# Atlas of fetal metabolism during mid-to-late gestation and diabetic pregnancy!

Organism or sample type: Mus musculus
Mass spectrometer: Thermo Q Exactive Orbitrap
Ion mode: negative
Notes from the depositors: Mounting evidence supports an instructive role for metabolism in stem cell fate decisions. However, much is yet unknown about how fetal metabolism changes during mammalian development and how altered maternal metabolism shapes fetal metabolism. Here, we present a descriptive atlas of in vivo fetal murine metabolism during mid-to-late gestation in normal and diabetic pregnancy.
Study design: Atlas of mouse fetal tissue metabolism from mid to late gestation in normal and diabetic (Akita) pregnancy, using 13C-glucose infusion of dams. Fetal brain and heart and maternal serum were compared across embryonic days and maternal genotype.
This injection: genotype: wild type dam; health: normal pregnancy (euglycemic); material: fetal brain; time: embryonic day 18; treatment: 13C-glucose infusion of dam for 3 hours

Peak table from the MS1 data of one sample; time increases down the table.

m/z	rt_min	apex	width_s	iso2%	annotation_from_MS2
229.0099	8.97	2.8e5	19	-
115.0017	9.02	1.7e6	9	-
320.0729	9.02	5.8e5	22	-
307.0050	9.02	3.6e5	25	-
140.9153	9.02	3.5e5	22	-
179.0270	9.02	2.6e5	12	-
132.9943	9.02	2.4e5	18	-
326.9864	9.02	2.2e5	18	-
96.9571	9.02	2.2e5	12	-
433.9393	9.02	2.1e5	18	-
194.9444	9.07	4.7e7	22	2
96.9677	9.07	2.4e7	22	1
176.9339	9.07	1.3e7	22	-
292.9215	9.07	1.3e7	18	2
390.8976	9.07	8.7e5	18	-
238.8924	9.07	4.6e5	18	-
179.0806	9.07	3.8e5	18	-
158.9232	9.07	3.7e5	18	-
220.8818	9.07	3.6e5	18	-
179.0458	9.07	3.2e5	18	-
179.0475	9.07	2.7e5	18	-
133.0122	9.12	5.2e7	22	-
179.0540	9.12	4.4e7	18	1
277.0310	9.12	1.3e7	18	2
135.0190	9.12	1.0e7	22	-
259.0206	9.12	3.2e6	25	7
445.0498	9.12	2.8e6	18	3
356.9968	9.12	2.4e6	18	10
254.9114	9.12	2.3e6	22	-
285.0169	9.12	1.0e6	18	-
334.8772	9.12	8.7e5	22	10
174.9449	9.12	8.3e5	28	-
161.0435	9.12	7.2e5	18	-
359.1170	9.12	6.4e5	15	-
367.1023	9.12	4.8e5	18	-
222.0599	9.12	4.5e5	18	-
194.9139	9.12	4.1e5	18	-
560.1359	9.12	3.6e5	15	-
194.9538	9.12	2.7e5	18	-
96.9580	9.12	2.5e5	15	-
352.8876	9.12	2.3e5	22	-
262.0307	9.12	2.3e5	25	-
284.0204	9.12	2.2e5	18	-
84.0073	9.12	2.2e5	502	-
265.0408	9.12	2.2e5	25	-
194.9711	9.12	2.1e5	15	-
134.0156	9.17	1.5e7	22	24
115.0017	9.17	3.9e6	16	-
321.0609	9.17	1.3e6	15	21
116.0051	9.17	7.4e5	19	-
117.0084	9.17	4.8e5	19	-
133.0292	9.17	4.4e5	25	-
314.9032	9.17	4.3e5	28	-
216.9263	9.17	4.3e5	31	-
236.9008	9.17	4.1e5	22	-
133.0071	9.17	3.6e5	19	-
133.0175	9.17	3.6e5	19	-
275.0200	9.17	3.5e5	15	-
412.8792	9.17	3.4e5	28	-
320.0646	9.17	3.4e5	15	-
299.0128	9.17	3.1e5	28	-
454.9729	9.17	3.0e5	22	-
230.9892	9.17	2.7e5	25	-
71.0120	9.17	2.6e5	16	-
170.9949	9.17	2.5e5	66	-
404.0503	9.17	2.4e5	31	-
289.0311	9.23	1.6e6	16	25
387.0071	9.23	1.0e6	16	25
168.9887	9.23	5.6e5	16	-
189.0496	9.23	5.5e5	19	-
292.0411	9.23	2.6e5	16	-
390.0173	9.23	2.4e5	13	-
132.9972	9.23	2.2e5	16	-
266.9657	9.23	2.2e5	16	-
394.0646	9.23	2.1e5	31	-
293.0445	9.23	2.0e5	16	-
395.0607	9.28	7.9e5	31	3
319.0413	9.28	3.2e5	19	16
135.0278	9.33	1.1e7	50	1
207.0127	9.33	8.1e6	22	1
314.0167	9.33	4.1e6	19	4
304.9894	9.33	4.6e5	22	-
411.9927	9.33	2.8e5	16	-
96.9677	9.39	8.2e6	22	-
423.0194	9.39	2.9e5	16	-
415.0337	9.39	2.8e5	19	-
565.0435	9.44	2.5e6	19	-
567.0500	9.44	8.3e5	19	-
568.0535	9.44	8.0e5	19	-
152.9842	9.44	7.5e5	19	-
571.0635	9.44	5.1e5	19	6
570.0601	9.44	2.7e5	19	-
195.9901	9.49	5.6e6	19	4
404.0111	9.49	2.4e6	19	3
124.0054	9.49	1.6e6	22	4
152.0002	9.49	8.8e5	19	4
425.0777	9.49	2.2e5	19	-
293.9671	9.49	2.0e5	22	-
241.0100	9.54	6.5e5	19	-
402.9921	9.60	4.1e6	19	4
362.0483	9.60	1.7e6	19	3
500.9683	9.60	3.1e5	19	-
603.9612	9.60	2.1e5	22	-
505.9846	9.65	6.7e6	22	4
527.9535	9.65	2.1e6	22	15
263.4736	9.65	1.3e6	22	-
259.0207	9.70	3.9e6	19	6
241.0577	9.70	1.4e6	32	-
356.9969	9.70	6.1e5	19	-
265.0408	9.70	2.4e5	19	-
500.0792	9.81	2.3e5	13	-
166.0523	9.86	9.5e5	19	-
563.1091	9.86	4.8e5	19	12
511.1013	9.86	2.8e5	16	-
401.0576	9.91	7.1e6	19	3
151.0361	9.91	2.3e6	16	-
130.0308	9.91	7.5e5	16	-
461.0239	9.91	3.1e5	22	-
303.0813	9.97	2.3e7	22	2	spaglumic acid, C11H16N2O8 [M-H]-
285.0709	9.97	3.6e6	19	2	C11H13N2O7-
607.1698	9.97	2.8e6	19	8	C22H31N4O16-
489.0728	9.97	8.3e5	16	10
402.0081	9.97	5.0e5	19	-
325.0630	9.97	4.7e5	19	-
184.9835	9.97	3.5e5	35	5
146.0438	10.02	3.9e5	22	-
190.0337	10.02	2.7e5	19	-
611.1403	10.18	7.5e6	16	10
305.0667	10.18	1.9e6	16	-
289.0659	10.18	6.9e5	19	-
633.1230	10.18	4.6e5	16	10
236.0216	10.18	4.3e5	19	-
709.1161	10.18	3.2e5	23	11
535.0805	10.29	2.2e5	23	-
96.9583	10.34	1.1e6	10	-
88.9862	10.34	8.5e5	20	-
261.0711	10.40	7.1e5	17	-
194.9349	10.46	3.1e5	17	-
216.9076	10.46	2.7e5	17	-
118.9401	10.46	2.4e5	20	-
138.9687	10.46	2.4e5	17	-
98.9540	10.46	2.4e5	17	-
96.9583	10.51	4.4e6	17	-
194.9255	10.51	1.5e6	14	-
174.9354	10.51	4.2e5	17	-
270.9236	10.51	3.2e5	17	-
442.0139	10.68	1.1e6	24	4
482.9578	10.68	1.0e6	21	6
504.9260	10.68	3.4e5	28	13
251.9599	10.68	2.3e5	28	-
191.0177	10.74	1.5e7	28	-
193.0244	10.74	4.9e6	28	-
192.0211	10.74	4.7e6	28	-
194.0278	10.74	1.4e6	28	-
173.0072	10.74	8.2e5	21	-
111.0069	10.74	4.6e5	28	-
195.0313	10.74	4.6e5	28	-
174.0105	10.74	2.5e5	21	-
175.0140	10.74	2.3e5	21	-
166.0523	10.92	1.1e6	67	-
338.9863	10.97	3.6e5	34	11
304.0766	11.08	2.1e5	17	-
462.0637	11.14	2.5e5	17	28
166.0524	11.26	1.1e6	18	-
240.8690	11.38	3.0e5	28	-
238.8682	11.38	2.1e5	24	-
579.0229	11.55	2.1e5	18	16
129.0174	11.61	3.7e5	21	-
272.8815	12.01	2.1e5	45	-
116.9266	12.07	2.6e6	45	-
194.9039	12.07	1.9e6	48	-
166.0524	12.07	1.2e6	49	-
195.9038	12.07	3.0e5	48	2
117.9267	12.07	2.6e5	45	-
172.9560	12.25	4.7e5	80	-
145.0962	12.36	5.4e6	16	-
169.0962	12.36	3.7e5	20	-
319.0612	12.36	3.2e5	10	-
185.0887	12.36	2.3e5	20	-
342.0417	12.47	1.3e6	29	-
191.0177	12.47	1.2e6	32	-
192.0211	12.47	3.7e5	29	-
320.0600	12.52	5.9e7	20	3	C11H14NO10-
302.0497	12.52	1.2e7	20	2	C11H12NO9-
159.5256	12.52	4.1e6	16	-
240.0495	12.52	1.2e6	20	-
216.0494	12.52	7.6e5	16	-
419.9847	12.52	6.7e5	20	4
128.5254	12.52	4.1e5	20	-
101.0589	12.52	3.9e5	147	-
110.0226	12.52	3.4e5	20	-
193.0245	12.52	3.2e5	29	-
146.0438	12.52	3.2e5	20	-
111.0068	12.52	2.9e5	13	-
641.1275	12.57	1.9e6	16	8	C22H29N2O20-
663.1103	12.57	1.0e6	20	8
320.0404	12.57	3.9e5	20	-
320.1235	12.57	3.3e5	20	-
320.0443	12.57	3.3e5	20	-
418.0367	12.57	3.2e5	23	-
320.0014	12.57	2.7e5	23	-
424.0332	12.57	2.3e5	20	-
319.9923	12.57	2.2e5	13	-
364.0238	12.68	2.5e5	36	-
194.9039	12.84	9.5e5	40	-
173.1024	13.02	4.2e6	27	1
195.0844	13.02	5.3e5	27	1
131.0806	13.02	2.8e5	24	-
172.9560	13.07	6.7e5	44	-
94.9788	13.36	1.2e6	87	-
187.1181	13.59	3.1e5	28	-
238.8899	13.94	7.8e5	28	-
94.9912	13.94	2.1e5	21	-
318.8558	14.29	5.6e5	28	-
94.9912	14.70	3.0e5	46	-
94.9912	15.23	3.4e5	32	-
94.9788	15.35	1.1e6	95	-
166.0524	15.53	1.1e6	140	-
94.9912	15.64	4.0e5	25	-
101.0589	15.76	3.3e5	85	-
166.0524	15.82	1.1e6	138	-
101.0589	16.16	3.2e5	28	-
94.9912	16.34	4.6e5	42	-
250.9459	16.81	2.1e5	216	-
94.9912	16.86	5.0e5	34	-
94.9912	17.32	5.1e5	27	-
94.9912	17.54	5.1e5	48	-
400.8650	18.22	2.2e6	31	2
506.8282	18.22	4.5e5	31	-
546.8206	18.22	2.1e5	31	-
347.8833	18.28	9.7e5	31	-
367.8793	18.28	8.7e5	28	-
612.7920	18.28	6.7e5	28	-
824.7197	18.28	5.2e5	28	5
718.7558	18.28	4.1e5	24	-
930.6833	18.28	2.9e5	28	-
665.7739	18.28	2.7e5	28	-
579.8058	18.28	2.3e5	28	-
685.7686	18.28	2.1e5	24	-
100.9837	18.34	1.4e7	21	1
334.8938	18.34	1.5e6	34	2
440.8572	18.34	5.4e5	34	-
559.8100	18.34	2.8e5	28	-
122.9656	18.40	1.1e7	28	1
188.9373	18.40	6.5e6	24	1
228.9299	18.40	4.2e6	24	1
166.9553	18.40	4.2e6	28	1
184.9658	18.40	3.9e6	28	2
140.9761	18.40	3.4e6	28	1
162.9581	18.40	2.6e6	24	1
144.9734	18.40	2.5e6	35	1
206.9479	18.40	2.1e6	24	2
294.9015	18.40	1.9e6	34	2
312.9121	18.40	5.8e5	34	-
171.9583	18.40	5.3e5	21	-
272.9199	18.40	3.9e5	24	-
80.0100	18.40	3.7e5	31	-
96.9864	18.40	2.7e5	28	-
145.9814	18.40	2.6e5	24	-
100.9837	18.51	1.3e7	24	1
408.8520	18.51	2.8e5	14	-
375.8663	18.51	2.2e5	14	-
355.8702	18.51	2.1e5	17	-
244.9039	18.57	9.2e5	17	-
310.8754	18.57	6.1e5	14	-
416.8389	18.57	5.9e5	17	-
350.8675	18.57	4.2e5	17	-
456.8311	18.57	2.1e5	17	-
204.9113	18.63	2.5e6	24	7
72.9679	18.63	1.5e6	10	-
432.8125	18.63	3.8e5	14	-
366.8412	18.63	2.7e5	14	-
140.9375	18.63	2.1e5	14	-
326.8491	18.68	4.2e5	17	-
448.7865	18.68	2.4e5	14	-
382.8153	18.68	2.1e5	17	-
95.9838	18.74	1.7e6	13	-
260.8779	18.74	7.5e5	28	-
342.8228	18.74	4.1e5	27	-
304.8674	18.74	2.2e5	28	-
154.9134	18.80	5.5e6	14	-
138.9394	18.80	4.7e6	34	7
182.9294	18.80	2.7e6	34	8
200.9398	18.80	1.1e6	34	7
156.9500	18.80	7.1e5	38	-
282.8857	18.85	3.2e5	27	-
116.9433	18.85	2.5e5	17	-
116.9532	18.85	2.2e5	38	-
72.9680	18.91	6.9e6	14	-
220.8853	18.91	5.0e6	27	14
139.9735	18.91	2.5e6	35	-
95.9838	18.91	2.3e6	24	6
276.8517	18.91	1.3e6	27	20
320.8411	18.91	9.7e5	27	20
156.9115	18.91	8.1e5	28	-
358.7969	18.91	6.8e5	28	-
116.9710	18.91	3.1e5	14	-
116.9540	18.91	2.2e5	17	-
414.7629	18.91	2.0e5	34	-
458.7526	18.91	2.0e5	28	-
116.9576	18.97	2.8e7	38	7
160.9474	18.97	1.1e7	38	7
198.9032	18.97	9.3e6	28	15
236.8593	18.97	8.8e6	28	22
72.9679	18.97	7.0e6	24	-
336.8151	18.97	1.9e6	24	28
216.9138	18.97	1.8e6	28	13
298.8594	18.97	1.3e6	28	22
260.9038	18.97	1.0e6	28	15
292.8257	18.97	1.0e6	24	28
254.8699	18.97	6.6e5	24	-
436.7705	18.97	6.0e5	24	35
172.9239	18.97	5.8e5	28	-
74.9661	18.97	5.1e5	38	-
374.7706	18.97	5.1e5	24	-
420.7969	18.97	3.6e5	28	27
398.8148	18.97	3.3e5	28	-
177.9294	18.97	2.1e5	28	-
116.9448	19.03	2.2e5	21	-
116.9717	19.09	2.6e5	38	-
204.9113	20.06	2.8e5	42	-
94.9912	20.42	6.1e5	87	-
94.9912	21.47	6.2e5	66	-
166.0524	21.59	1.2e6	139	-
94.9912	21.70	6.3e5	31	-
172.9683	22.34	2.2e5	180	-
90.9695	22.57	2.2e5	181	-
116.9266	22.79	2.9e5	23	-
283.2623	22.84	1.3e6	26	2
311.1666	22.84	3.1e5	20	4
325.1819	22.84	2.8e5	20	5
194.9038	22.84	2.1e5	23	-
170.9948	22.90	2.7e5	48	4
172.9559	22.95	7.2e5	30	-
94.9788	23.01	1.6e6	489	-
75.0070	23.47	4.1e5	33	-
135.9431	23.78	9.2e5	129	38
75.0070	24.08	4.2e5	25	-
94.9787	24.19	1.5e6	68	-
75.0070	24.44	4.3e5	36	-
75.0070	24.92	4.2e5	25	-
75.0070	25.51	4.1e5	25	-
169.0962	25.64	6.3e5	165	-
75.0070	25.69	3.9e5	74	-
